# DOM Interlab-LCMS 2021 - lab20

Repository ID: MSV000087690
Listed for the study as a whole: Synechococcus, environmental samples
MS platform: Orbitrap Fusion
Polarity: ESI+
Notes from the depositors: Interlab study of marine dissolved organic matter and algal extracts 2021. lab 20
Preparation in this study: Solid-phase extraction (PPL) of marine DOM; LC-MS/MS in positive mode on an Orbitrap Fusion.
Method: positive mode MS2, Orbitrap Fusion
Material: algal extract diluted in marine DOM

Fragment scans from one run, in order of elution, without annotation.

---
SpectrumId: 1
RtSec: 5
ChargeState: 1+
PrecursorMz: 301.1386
moz: [301.138, 261.306, 257.912, 257.044, 255.053, 254.886, 236.875, 226.891, 203.021, 195.823, 175.003, 169.050, 148.051, 148.046, 148.035, 148.029, 148.024, 148.019, 141.886, 136.882, 121.995]
abundance: [10000, 930, 1219, 1131, 933, 2449, 2428, 1604, 1082, 1249, 1016, 656, 1239, 1610, 3701, 1514, 1555, 1142, 491, 601, 466]

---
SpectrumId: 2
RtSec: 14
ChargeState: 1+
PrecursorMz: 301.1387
moz: [301.138, 294.233, 282.285, 266.919, 254.885, 244.920, 236.874, 226.891, 226.162, 223.929, 222.005, 209.784, 208.881, 179.114, 133.100]
abundance: [10000, 942, 966, 1180, 2450, 1918, 2051, 1602, 542, 905, 1008, 526, 1172, 546, 480]

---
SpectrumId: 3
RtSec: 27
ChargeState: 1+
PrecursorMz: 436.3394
moz: [426.779, 408.774, 385.072, 372.155, 319.711, 311.725, 305.134, 305.130, 283.861, 282.293, 274.915, 250.794, 237.815, 167.032, 149.022, 126.889]
abundance: [844, 975, 1074, 980, 887, 1011, 584, 509, 966, 1059, 962, 896, 933, 1851, 10000, 429]

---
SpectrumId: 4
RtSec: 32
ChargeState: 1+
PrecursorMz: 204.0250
moz: [204.025, 198.968, 182.988, 181.009, 180.958, 176.011, 173.004, 171.025, 164.978, 163.026, 163.017, 162.999, 162.948, 158.001, 154.993, 153.014, 145.006, 138.053, 135.004, 125.001]
abundance: [721, 399, 1733, 10000, 1682, 140, 1017, 3787, 136, 183, 231, 141, 207, 219, 408, 2203, 129, 118, 108, 458]

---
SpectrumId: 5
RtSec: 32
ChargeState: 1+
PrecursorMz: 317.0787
moz: [317.078, 293.896, 270.967, 270.952, 266.908, 261.089, 252.892, 248.898, 242.958, 235.037, 221.911, 220.979, 220.904, 218.981, 217.099, 217.027, 216.948, 207.042, 203.901, 192.908, 191.048, 189.032]
abundance: [1528, 979, 1409, 2318, 1416, 5674, 1036, 4980, 1823, 4163, 859, 922, 1340, 1227, 1553, 10000, 1051, 2634, 886, 999, 1519, 2529]

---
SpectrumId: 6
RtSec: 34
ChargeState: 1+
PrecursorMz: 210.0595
moz: [210.059, 205.054, 187.043, 187.016, 186.975, 184.080, 169.033, 166.070, 164.039, 163.993, 162.992, 161.064, 159.049, 146.028, 145.991, 145.983, 143.054, 141.038, 132.902, 128.018, 125.044, 123.028]
abundance: [2274, 10000, 9780, 360, 210, 899, 765, 1726, 592, 1440, 299, 2228, 668, 2457, 208, 299, 3789, 1260, 214, 652, 426, 366]

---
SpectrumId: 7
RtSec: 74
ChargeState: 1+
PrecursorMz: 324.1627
moz: [324.160, 307.127, 306.152, 306.112, 292.136, 288.141, 274.126, 256.116, 193.041, 162.074, 160.095, 148.049, 148.042, 148.036, 148.029, 146.080, 138.054, 136.074, 130.085, 128.069, 127.038, 127.031]
abundance: [6577, 844, 4114, 753, 6504, 1024, 2603, 1163, 1606, 1512, 1887, 862, 878, 1705, 1002, 10000, 801, 870, 4788, 1404, 674, 706]

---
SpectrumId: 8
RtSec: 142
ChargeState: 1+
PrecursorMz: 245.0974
moz: [245.098, 228.063, 227.115, 227.104, 227.079, 227.046, 217.095, 213.066, 201.100, 200.141, 199.109, 199.074, 185.069, 184.074, 167.069, 161.127, 156.100, 153.053, 149.058, 147.079, 144.100, 129.101]
abundance: [10000, 277, 73, 66, 2104, 110, 130, 101, 72, 68, 84, 67, 82, 204, 97, 68, 66, 73, 74, 85, 89, 141]

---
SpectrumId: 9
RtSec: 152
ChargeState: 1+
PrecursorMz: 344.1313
moz: [344.128, 327.198, 327.105, 326.190, 326.154, 326.120, 309.129, 309.094, 308.110, 294.095, 291.120, 291.083, 283.172, 281.099, 266.100, 263.089, 239.147, 221.136, 195.121, 177.110, 148.039, 133.085]
abundance: [7505, 10000, 500, 476, 630, 777, 587, 793, 482, 313, 405, 327, 880, 425, 424, 350, 577, 464, 319, 3096, 362, 8994]

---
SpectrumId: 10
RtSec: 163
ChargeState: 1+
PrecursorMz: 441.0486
moz: [441.048, 426.025, 314.144, 313.136, 299.121, 297.142, 285.142, 283.126, 271.090, 267.131, 265.116, 258.095, 253.116, 251.100, 241.116, 240.084, 239.100, 237.121, 227.100, 226.069, 223.105, 211.069]
abundance: [10000, 102, 233, 584, 330, 177, 1710, 3079, 225, 154, 108, 190, 159, 121, 114, 89, 87, 87, 104, 195, 197, 110]

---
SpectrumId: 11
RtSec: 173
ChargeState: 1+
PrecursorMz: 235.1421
moz: [235.140, 217.131, 217.095, 217.084, 217.059, 203.116, 203.080, 202.108, 193.059, 190.084, 189.089, 189.064, 188.093, 175.121, 175.085, 175.074, 175.048, 161.094, 160.098, 147.090, 147.079, 146.082]
abundance: [6235, 1361, 432, 235, 372, 10000, 224, 334, 334, 238, 338, 1072, 807, 1381, 253, 399, 474, 242, 280, 251, 243, 867]

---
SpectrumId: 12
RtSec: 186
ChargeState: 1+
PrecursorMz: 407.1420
moz: [407.140, 389.167, 389.129, 375.152, 375.115, 375.079, 371.148, 371.111, 366.112, 361.134, 357.106, 347.124, 343.152, 343.115, 329.147, 329.111, 283.092, 269.114, 255.099, 227.104, 199.084, 148.035]
abundance: [10000, 2376, 3406, 1423, 8294, 1615, 717, 694, 630, 771, 1058, 879, 521, 771, 484, 511, 554, 526, 506, 466, 887, 633]

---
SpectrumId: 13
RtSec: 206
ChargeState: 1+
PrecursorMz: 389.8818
moz: [389.881, 373.144, 372.854, 372.179, 372.143, 358.138, 355.135, 355.100, 349.123, 349.087, 337.125, 337.088, 327.105, 309.130, 309.093, 305.099, 295.114, 291.119, 277.105, 249.109, 245.951, 217.957]
abundance: [637, 188, 10000, 324, 394, 259, 601, 351, 266, 239, 466, 229, 278, 255, 275, 217, 193, 194, 194, 202, 7461, 301]

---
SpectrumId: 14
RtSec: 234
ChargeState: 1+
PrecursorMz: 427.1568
moz: [427.152, 410.145, 409.147, 395.134, 391.135, 377.117, 363.140, 363.102, 359.109, 349.124, 345.130, 335.106, 331.114, 317.134, 317.098, 313.104, 303.119, 289.103, 285.109, 271.094, 261.110, 243.099]
abundance: [9233, 4214, 10000, 4146, 7788, 6200, 7178, 3898, 4989, 7476, 5982, 3830, 8051, 3649, 3824, 5609, 6877, 4342, 6268, 4029, 3747, 4646]

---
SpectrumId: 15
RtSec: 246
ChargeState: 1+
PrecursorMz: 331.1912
moz: [331.192, 313.142, 299.138, 285.144, 285.110, 272.112, 271.130, 271.106, 267.136, 255.110, 253.093, 235.094, 221.078, 207.099, 193.084, 177.089, 173.131, 163.074, 135.079, 130.085, 123.116, 121.064]
abundance: [10000, 665, 756, 678, 536, 893, 570, 1009, 534, 1021, 739, 770, 558, 595, 579, 634, 951, 595, 740, 574, 627, 550]

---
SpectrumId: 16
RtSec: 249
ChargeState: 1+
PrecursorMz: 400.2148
moz: [400.212, 383.189, 383.166, 383.131, 382.148, 368.131, 365.157, 365.120, 351.104, 350.122, 347.145, 347.110, 337.125, 333.129, 333.094, 319.150, 319.115, 305.136, 305.099, 301.140, 249.131, 161.079]
abundance: [10000, 1801, 2181, 3711, 2133, 3009, 4295, 4067, 1507, 1937, 2313, 1572, 2525, 1405, 1743, 1420, 2186, 1532, 2231, 1361, 1982, 7035]

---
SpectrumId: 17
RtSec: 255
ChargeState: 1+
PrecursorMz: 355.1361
moz: [355.132, 337.123, 323.106, 319.115, 309.130, 305.098, 295.113, 291.119, 277.104, 273.109, 263.088, 259.094, 249.109, 245.115, 245.078, 235.094, 231.099, 217.084, 203.105, 189.089, 173.094, 141.090]
abundance: [10000, 6094, 4304, 4368, 5176, 4453, 3403, 4436, 7124, 2969, 3052, 5566, 4478, 2571, 2805, 3440, 5806, 4973, 3503, 4087, 2573, 6074]

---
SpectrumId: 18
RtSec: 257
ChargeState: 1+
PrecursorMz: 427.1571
moz: [427.153, 409.146, 395.126, 391.136, 381.151, 377.118, 363.140, 359.108, 349.124, 345.129, 335.108, 331.114, 317.134, 317.098, 313.104, 303.120, 289.104, 285.109, 271.094, 257.114, 247.094, 243.099]
abundance: [10000, 6836, 3464, 7437, 4375, 6733, 5410, 4963, 8022, 4292, 3491, 7808, 3833, 3984, 3862, 6187, 5405, 4487, 4878, 3899, 3638, 3933]

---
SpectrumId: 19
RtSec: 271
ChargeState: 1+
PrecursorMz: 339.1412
moz: [339.138, 321.129, 307.115, 303.120, 293.135, 289.103, 279.120, 275.125, 261.109, 247.093, 243.099, 233.115, 229.083, 219.099, 215.104, 205.120, 205.084, 201.089, 191.105, 173.094, 159.079, 145.100]
abundance: [10000, 5015, 2922, 3530, 4033, 3325, 3872, 4497, 5967, 3376, 3848, 4885, 2646, 7183, 5127, 3198, 2913, 3792, 2708, 5400, 2766, 2852]

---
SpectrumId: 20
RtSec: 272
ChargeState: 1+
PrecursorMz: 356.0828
moz: [356.083, 339.141, 338.155, 324.141, 324.105, 321.130, 306.130, 306.094, 297.009, 293.135, 275.125, 264.983, 261.110, 236.989, 228.984, 222.973, 218.091, 203.068, 198.973, 186.066, 159.079, 158.071]
abundance: [1776, 729, 434, 701, 476, 789, 325, 288, 4536, 473, 322, 1597, 435, 2430, 1906, 362, 1550, 309, 501, 300, 2817, 10000]

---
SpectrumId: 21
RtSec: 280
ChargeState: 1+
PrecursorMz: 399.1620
moz: [399.157, 381.150, 363.140, 349.124, 335.145, 331.115, 321.130, 321.094, 307.114, 303.120, 289.104, 285.109, 275.125, 275.089, 271.094, 261.110, 257.115, 245.100, 243.099, 229.084, 215.105, 155.069]
abundance: [10000, 8047, 6284, 9556, 6035, 6514, 8315, 5854, 5708, 9956, 7905, 5391, 6831, 4861, 5942, 7163, 5508, 7251, 6221, 4736, 5190, 5581]

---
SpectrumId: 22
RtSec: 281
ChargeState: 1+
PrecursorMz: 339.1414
moz: [339.138, 321.166, 321.129, 303.119, 293.134, 289.104, 279.118, 275.125, 261.109, 247.130, 247.094, 243.099, 233.115, 219.100, 215.104, 205.084, 201.089, 191.105, 187.110, 177.089, 173.094, 159.079]
abundance: [10000, 2343, 4233, 2754, 3020, 3542, 3359, 3708, 5581, 2399, 3357, 3738, 4043, 3838, 4443, 2396, 3704, 2434, 2402, 2418, 2952, 2646]

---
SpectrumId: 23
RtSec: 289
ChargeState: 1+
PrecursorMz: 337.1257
moz: [337.123, 319.150, 319.114, 301.140, 291.156, 291.119, 277.103, 273.146, 273.109, 259.130, 259.093, 245.114, 245.078, 231.135, 231.099, 217.120, 217.084, 213.089, 203.105, 189.089, 185.094, 173.094]
abundance: [10000, 3120, 2129, 1937, 2059, 1876, 2114, 2020, 1370, 2128, 2445, 1733, 1476, 1503, 2491, 1683, 2032, 1754, 1787, 1743, 1483, 1428]

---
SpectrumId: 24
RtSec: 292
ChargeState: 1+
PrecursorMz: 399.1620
moz: [399.157, 381.149, 363.141, 349.125, 335.145, 331.114, 321.130, 321.094, 307.114, 303.119, 289.104, 285.109, 275.125, 275.089, 271.094, 261.109, 257.115, 247.094, 243.099, 233.115, 229.084, 215.104]
abundance: [7202, 7197, 5845, 9316, 5400, 7764, 9019, 5234, 5161, 10000, 7280, 4932, 6987, 4744, 4922, 6792, 5029, 4768, 5762, 4893, 4758, 5337]

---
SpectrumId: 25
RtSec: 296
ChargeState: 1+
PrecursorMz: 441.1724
moz: [441.168, 423.161, 409.146, 405.151, 391.135, 377.155, 373.125, 363.140, 363.103, 349.124, 345.130, 331.114, 327.119, 317.135, 317.099, 313.104, 303.119, 299.125, 289.104, 285.110, 271.094, 257.114]
abundance: [10000, 6621, 5684, 5317, 7441, 4431, 5200, 7261, 3386, 3616, 8872, 5605, 3772, 4399, 3074, 4299, 4648, 4260, 3550, 5298, 3296, 3894]

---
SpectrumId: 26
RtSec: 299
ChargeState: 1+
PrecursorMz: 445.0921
moz: [445.092, 427.172, 427.137, 413.169, 413.124, 410.149, 404.170, 404.134, 399.178, 396.133, 385.165, 378.121, 350.128, 335.107, 317.098, 301.050, 297.055, 289.104, 275.088, 271.094, 247.094, 205.084]
abundance: [10000, 579, 288, 222, 198, 425, 283, 240, 288, 252, 259, 221, 210, 277, 216, 442, 340, 251, 235, 257, 285, 212]

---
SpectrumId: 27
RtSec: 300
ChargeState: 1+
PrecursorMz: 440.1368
moz: [423.162, 422.179, 422.144, 408.163, 408.128, 405.187, 405.152, 399.138, 391.136, 390.153, 387.175, 387.140, 377.157, 373.126, 363.139, 362.159, 362.126, 359.146, 345.130, 327.120, 243.048, 163.058]
abundance: [9193, 6140, 4584, 6476, 5077, 3949, 10000, 3053, 4590, 4507, 2645, 3629, 4412, 4110, 3028, 2640, 2850, 3420, 4603, 2996, 5182, 6420]

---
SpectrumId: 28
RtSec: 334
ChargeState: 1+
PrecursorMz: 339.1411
moz: [339.138, 321.166, 321.130, 307.113, 293.135, 289.103, 279.119, 275.125, 261.146, 261.110, 247.094, 243.099, 233.115, 229.084, 219.099, 215.104, 205.120, 205.084, 201.089, 191.105, 173.094, 159.079]
abundance: [10000, 3982, 3240, 3235, 2974, 2922, 4253, 2150, 2834, 6084, 3376, 2876, 4114, 2441, 4185, 3623, 2281, 2125, 3669, 2883, 3328, 2310]

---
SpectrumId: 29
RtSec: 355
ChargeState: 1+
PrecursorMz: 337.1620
moz: [337.159, 319.150, 305.133, 301.140, 291.156, 287.124, 277.140, 277.103, 273.146, 259.130, 259.094, 245.115, 241.120, 231.136, 231.099, 217.120, 217.084, 203.105, 199.109, 189.089, 171.115, 145.084]
abundance: [10000, 4426, 2192, 1825, 2499, 2092, 2472, 2319, 2561, 3792, 1956, 2013, 1897, 2563, 2192, 2578, 2312, 2225, 1910, 1724, 1857, 4651]

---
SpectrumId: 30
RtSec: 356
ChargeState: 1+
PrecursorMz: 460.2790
moz: [460.277, 443.187, 442.185, 425.177, 425.140, 424.302, 419.202, 419.164, 419.128, 411.161, 411.124, 406.291, 393.151, 392.276, 391.266, 365.155, 365.120, 361.125, 347.146, 333.130, 315.119, 254.209]
abundance: [10000, 233, 274, 484, 316, 2279, 255, 646, 323, 382, 272, 5225, 625, 377, 244, 327, 264, 261, 309, 333, 233, 1259]

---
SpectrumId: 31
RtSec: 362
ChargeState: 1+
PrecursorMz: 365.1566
moz: [365.154, 347.181, 347.145, 333.128, 329.171, 319.151, 315.120, 305.135, 301.140, 287.162, 287.125, 273.109, 269.115, 259.130, 245.115, 241.120, 231.099, 227.104, 217.120, 213.125, 213.089, 199.110]
abundance: [10000, 640, 942, 785, 482, 671, 638, 828, 580, 504, 1041, 684, 504, 789, 733, 590, 485, 629, 463, 410, 426, 518]

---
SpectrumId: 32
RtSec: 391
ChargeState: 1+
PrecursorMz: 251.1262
moz: [251.123, 233.151, 233.115, 223.131, 219.099, 209.115, 207.078, 205.120, 201.089, 191.105, 191.068, 177.089, 173.094, 163.110, 163.074, 159.079, 149.095, 145.100, 135.079, 135.043, 133.063, 131.084]
abundance: [10000, 654, 668, 1020, 2864, 873, 676, 822, 821, 3733, 655, 3196, 1619, 939, 658, 763, 1913, 1122, 725, 892, 546, 1020]

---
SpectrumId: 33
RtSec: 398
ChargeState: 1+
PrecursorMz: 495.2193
moz: [495.217, 477.208, 477.172, 463.193, 463.155, 459.198, 445.182, 445.145, 435.161, 431.203, 427.171, 417.187, 417.151, 403.172, 403.135, 399.177, 385.161, 371.182, 371.146, 367.151, 357.167, 325.140]
abundance: [10000, 3722, 1508, 2986, 2113, 1960, 2968, 1703, 1465, 1747, 2303, 2624, 2239, 1798, 1459, 2751, 2181, 1423, 1577, 1584, 1533, 1518]

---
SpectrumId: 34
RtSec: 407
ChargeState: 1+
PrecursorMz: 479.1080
moz: [479.108, 461.214, 461.176, 447.161, 429.151, 419.166, 415.172, 401.192, 401.156, 383.182, 355.151, 285.183, 211.146, 173.131, 171.115, 169.100, 159.115, 157.100, 145.100, 143.084, 133.100, 131.084]
abundance: [10000, 887, 914, 1155, 673, 563, 575, 641, 853, 586, 578, 715, 1001, 583, 717, 685, 743, 1051, 710, 795, 689, 968]

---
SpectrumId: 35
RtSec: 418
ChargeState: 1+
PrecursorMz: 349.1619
moz: [349.159, 331.186, 331.151, 317.171, 317.135, 303.156, 299.124, 289.140, 289.103, 285.146, 275.125, 271.167, 271.130, 257.151, 257.115, 253.120, 243.135, 229.120, 225.125, 215.105, 211.110, 187.110]
abundance: [10000, 2430, 2664, 1107, 2671, 1940, 1224, 2551, 1119, 1421, 1215, 1229, 2700, 1467, 1558, 1208, 2581, 2064, 1373, 1632, 1365, 1102]

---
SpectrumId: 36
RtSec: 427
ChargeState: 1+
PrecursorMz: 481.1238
moz: [481.123, 463.192, 449.176, 449.140, 431.202, 431.166, 417.187, 403.172, 389.156, 385.161, 371.145, 287.198, 255.172, 187.110, 173.131, 171.115, 161.094, 159.115, 157.100, 145.100, 133.100, 131.084]
abundance: [10000, 639, 985, 489, 501, 941, 465, 826, 467, 558, 677, 952, 486, 588, 533, 646, 488, 949, 561, 865, 564, 574]

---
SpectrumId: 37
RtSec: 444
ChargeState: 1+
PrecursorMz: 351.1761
moz: [351.175, 333.166, 319.151, 305.171, 301.140, 291.156, 291.120, 287.198, 287.161, 273.146, 259.130, 259.094, 255.135, 245.151, 245.115, 231.135, 231.099, 217.120, 213.125, 203.105, 185.131, 171.115]
abundance: [10000, 809, 649, 402, 543, 641, 393, 369, 369, 856, 612, 414, 430, 413, 475, 558, 476, 439, 440, 373, 380, 370]

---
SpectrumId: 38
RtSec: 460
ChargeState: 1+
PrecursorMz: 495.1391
moz: [495.138, 477.245, 477.204, 463.192, 463.155, 445.218, 445.182, 417.187, 403.171, 399.176, 385.160, 287.198, 187.110, 173.131, 171.115, 159.115, 157.100, 145.100, 135.079, 133.100, 133.067, 131.084]
abundance: [10000, 562, 875, 763, 484, 490, 925, 779, 696, 572, 843, 948, 681, 526, 691, 895, 639, 1166, 493, 666, 522, 613]

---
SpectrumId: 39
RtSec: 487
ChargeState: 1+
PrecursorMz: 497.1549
moz: [497.155, 447.198, 433.182, 415.171, 405.188, 387.177, 355.151, 337.216, 321.239, 289.213, 189.125, 171.115, 163.110, 161.131, 159.115, 157.100, 149.094, 148.038, 148.030, 147.115, 135.079, 133.100]
abundance: [10000, 690, 770, 707, 637, 779, 595, 710, 884, 1671, 770, 709, 641, 704, 726, 667, 654, 870, 597, 966, 596, 975]

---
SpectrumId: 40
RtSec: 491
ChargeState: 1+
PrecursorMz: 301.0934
moz: [301.093, 283.166, 283.130, 255.172, 255.135, 251.125, 241.156, 241.120, 227.105, 223.167, 223.130, 223.109, 213.125, 199.110, 195.115, 191.105, 173.094, 171.115, 163.110, 149.095, 145.100, 133.100]
abundance: [6769, 7974, 4549, 5859, 4118, 5413, 5923, 8882, 5247, 5396, 10000, 4185, 5524, 5003, 4290, 4200, 5227, 5611, 4028, 4182, 5169, 3850]

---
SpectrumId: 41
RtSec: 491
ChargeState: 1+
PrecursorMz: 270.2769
moz: [270.276, 214.110, 158.048, 148.037, 148.030]
abundance: [6520, 5743, 10000, 180, 109]

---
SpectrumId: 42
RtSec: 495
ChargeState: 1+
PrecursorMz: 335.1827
moz: [335.180, 317.171, 303.156, 303.119, 289.177, 285.146, 275.161, 275.125, 261.146, 257.151, 243.135, 239.140, 229.156, 229.120, 219.136, 215.141, 215.104, 197.130, 187.110, 173.094, 159.115, 139.074]
abundance: [10000, 1541, 1816, 675, 818, 1154, 1418, 768, 693, 1383, 1130, 660, 641, 803, 630, 839, 828, 621, 671, 764, 729, 789]

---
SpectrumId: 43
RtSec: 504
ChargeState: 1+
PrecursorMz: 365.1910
moz: [365.190, 347.182, 333.166, 319.186, 315.156, 305.171, 301.142, 287.161, 287.125, 273.146, 273.110, 269.151, 259.167, 259.131, 255.135, 245.151, 245.115, 227.141, 227.104, 217.120, 213.125, 159.115]
abundance: [10000, 530, 771, 354, 563, 561, 324, 690, 320, 460, 354, 383, 389, 380, 509, 379, 356, 445, 369, 352, 329, 322]

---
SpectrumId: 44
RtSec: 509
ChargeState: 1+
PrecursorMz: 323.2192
moz: [323.216, 305.208, 291.192, 291.156, 273.182, 263.161, 255.172, 245.151, 217.156, 199.146, 175.110, 171.115, 161.094, 159.115, 157.100, 149.095, 147.079, 145.100, 143.084, 133.100, 131.084, 121.100]
abundance: [5049, 7256, 7407, 1735, 10000, 1897, 1663, 1505, 3650, 1426, 1815, 1780, 2192, 2043, 1819, 2615, 2081, 3152, 1621, 1675, 2231, 1390]

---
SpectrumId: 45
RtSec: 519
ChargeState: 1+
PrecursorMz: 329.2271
moz: [329.226, 311.198, 311.162, 297.147, 283.166, 279.193, 269.151, 269.115, 268.261, 261.182, 255.135, 251.198, 251.141, 227.140, 225.162, 223.146, 209.131, 187.110, 159.115, 133.100, 123.079, 121.100]
abundance: [10000, 483, 812, 711, 791, 641, 1075, 460, 457, 1109, 704, 450, 557, 454, 538, 483, 594, 451, 529, 481, 551, 599]

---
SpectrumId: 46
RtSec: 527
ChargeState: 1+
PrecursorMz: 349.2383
moz: [331.187, 317.171, 303.192, 299.161, 289.177, 289.140, 275.162, 271.167, 271.130, 257.151, 243.135, 235.203, 229.156, 229.120, 217.193, 215.141, 215.105, 201.125, 197.130, 161.094, 157.099, 133.100]
abundance: [7911, 10000, 4088, 4937, 7844, 4808, 5192, 6338, 4331, 6867, 5029, 4466, 4071, 6141, 5043, 5115, 4098, 4533, 4136, 4148, 4167, 5467]

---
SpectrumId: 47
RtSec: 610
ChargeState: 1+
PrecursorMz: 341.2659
moz: [341.263, 327.250, 309.239, 291.229, 281.245, 273.219, 263.234, 245.224, 193.157, 179.141, 175.146, 165.126, 163.147, 161.131, 155.105, 151.110, 147.115, 137.095, 135.115, 133.100, 123.116, 121.100]
abundance: [9653, 1899, 4204, 10000, 1550, 1328, 6157, 2301, 1410, 2195, 1315, 1317, 1273, 2262, 4292, 1324, 1475, 2659, 1831, 1382, 1880, 1973]

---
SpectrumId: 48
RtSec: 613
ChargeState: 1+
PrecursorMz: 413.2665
moz: [413.266, 363.250, 349.268, 335.253, 331.224, 321.239, 319.258, 318.250, 303.229, 289.214, 241.085]
abundance: [10000, 123, 3496, 130, 178, 51, 1993, 100, 61, 75, 51]

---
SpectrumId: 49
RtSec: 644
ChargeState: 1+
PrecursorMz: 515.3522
moz: [515.352, 497.379, 399.166, 313.271, 312.258, 311.255, 259.151, 257.244, 239.235, 227.126, 203.126, 189.110, 171.100, 157.121, 153.089, 135.079, 125.095, 123.116, 121.100]
abundance: [10000, 1263, 56, 2620, 60, 55, 1145, 53, 86, 237, 453, 222, 110, 80, 93, 93, 307, 67, 64]

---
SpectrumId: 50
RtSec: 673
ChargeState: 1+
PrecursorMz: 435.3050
moz: [435.304, 387.192, 375.323, 357.181, 355.166, 259.072]
abundance: [10000, 387, 68, 262, 518, 78]

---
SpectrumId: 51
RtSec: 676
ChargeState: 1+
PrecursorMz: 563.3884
moz: [563.386, 527.367, 527.329, 519.362, 503.367, 501.424, 333.237, 305.207, 251.123, 148.046, 148.040, 148.032, 148.026]
abundance: [10000, 62, 114, 60, 55, 89, 102, 63, 66, 68, 107, 104, 74]

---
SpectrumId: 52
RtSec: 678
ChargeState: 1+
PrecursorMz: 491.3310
moz: [491.330, 473.359, 459.344, 450.321, 225.107]
abundance: [10000, 84, 89, 93, 1766]

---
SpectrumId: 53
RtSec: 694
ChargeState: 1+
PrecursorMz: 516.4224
moz: [457.352, 453.788, 434.063, 430.022, 421.364, 417.409, 409.934, 407.348, 399.145, 389.339, 384.261, 377.859, 376.098, 345.207, 335.367, 311.764, 306.306, 283.223, 279.816, 269.135, 194.788, 167.104]
abundance: [7263, 8556, 8149, 7936, 9331, 7548, 7461, 10000, 9593, 7626, 7224, 7330, 7374, 8154, 7350, 8440, 7083, 8493, 7146, 8086, 7413, 8227]

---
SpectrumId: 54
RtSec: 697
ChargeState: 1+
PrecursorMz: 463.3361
moz: [463.335, 445.344, 439.858, 376.136, 349.341, 313.109, 252.877, 252.136, 241.086, 228.162, 222.941, 192.225]
abundance: [10000, 80, 74, 73, 73, 90, 76, 76, 74, 73, 67, 81]

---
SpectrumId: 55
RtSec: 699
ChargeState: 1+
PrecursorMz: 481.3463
moz: [481.346, 454.291, 433.182, 431.166, 413.262, 405.190, 405.099, 403.172, 401.157, 392.277, 344.325, 325.271, 310.176, 301.138, 269.152, 219.121, 148.051, 148.045, 148.039, 148.032, 148.026, 148.020]
abundance: [10000, 90, 2028, 89, 1715, 88, 87, 582, 552, 85, 88, 324, 85, 91, 93, 89, 164, 237, 287, 293, 235, 143]

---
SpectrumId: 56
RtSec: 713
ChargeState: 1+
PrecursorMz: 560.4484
moz: [547.602, 538.694, 476.690, 439.718, 431.972, 405.877, 379.727, 332.159, 309.310, 294.316, 255.119, 240.114, 165.125, 141.955, 131.965, 123.054]
abundance: [10000, 9696, 8749, 9668, 8085, 7893, 8620, 9442, 8800, 8896, 9741, 5870, 4854, 4003, 4713, 3927]

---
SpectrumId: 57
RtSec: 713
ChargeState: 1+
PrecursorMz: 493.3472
moz: [493.345, 461.358, 452.548, 443.311, 433.330, 419.346, 415.317, 397.306, 383.291, 378.881, 347.737, 299.945, 270.020, 225.107, 205.760, 200.233, 181.084, 157.084, 156.015, 155.913, 153.020, 121.100]
abundance: [10000, 109, 101, 187, 125, 172, 177, 144, 117, 108, 102, 100, 100, 114, 107, 100, 103, 135, 57, 92, 55, 55]

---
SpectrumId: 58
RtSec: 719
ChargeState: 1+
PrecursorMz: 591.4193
moz: [591.417, 574.557, 574.402, 520.055, 441.180, 363.248, 350.432, 335.216, 293.120, 255.714, 233.888, 205.122, 202.229, 162.969, 142.068, 136.126]
abundance: [10000, 119, 210, 126, 131, 127, 132, 671, 122, 119, 117, 122, 125, 77, 60, 58]

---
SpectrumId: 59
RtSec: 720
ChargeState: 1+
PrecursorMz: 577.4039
moz: [577.399, 521.880, 505.327, 505.145, 461.556, 400.165, 397.380, 391.915, 385.386, 332.654, 275.285, 250.174, 237.143, 234.118, 201.786, 196.941, 184.098, 177.052, 127.976, 127.865, 120.069, 120.036]
abundance: [10000, 120, 145, 111, 118, 118, 113, 116, 134, 118, 121, 123, 102, 101, 121, 65, 119, 173, 56, 55, 52, 54]

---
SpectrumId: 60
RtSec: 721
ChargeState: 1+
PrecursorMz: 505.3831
moz: [505.381, 481.206, 471.264, 459.350, 437.190, 406.069, 349.851, 322.031, 284.771, 280.156, 272.190, 271.188, 237.143, 192.829]
abundance: [10000, 81, 81, 97, 103, 80, 81, 75, 86, 92, 201, 168, 125, 93]

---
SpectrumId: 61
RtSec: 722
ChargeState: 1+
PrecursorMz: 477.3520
moz: [477.351, 460.303, 426.864, 425.832, 413.123, 405.147, 348.179, 345.106, 330.914, 325.731, 324.281, 275.099, 250.174, 221.101, 178.048, 149.862]
abundance: [10000, 103, 87, 98, 134, 99, 175, 91, 101, 96, 98, 101, 117, 82, 96, 91]

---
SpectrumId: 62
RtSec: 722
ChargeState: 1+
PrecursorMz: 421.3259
moz: [421.324, 404.471, 348.221, 339.154, 265.730, 253.123, 249.180, 215.889, 211.880, 171.877]
abundance: [10000, 232, 210, 344, 126, 314, 251, 125, 242, 239]

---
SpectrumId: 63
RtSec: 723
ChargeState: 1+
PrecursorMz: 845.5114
moz: [845.506, 809.624, 809.532, 803.590, 791.525, 759.147, 733.225, 713.494, 695.425, 683.429, 606.499, 563.455, 553.291, 552.543, 519.275, 500.538, 497.305, 394.734, 347.259, 335.214, 330.045, 258.771]
abundance: [10000, 365, 5283, 255, 329, 326, 254, 268, 1333, 1488, 250, 241, 299, 240, 274, 240, 1985, 285, 237, 265, 257, 254]
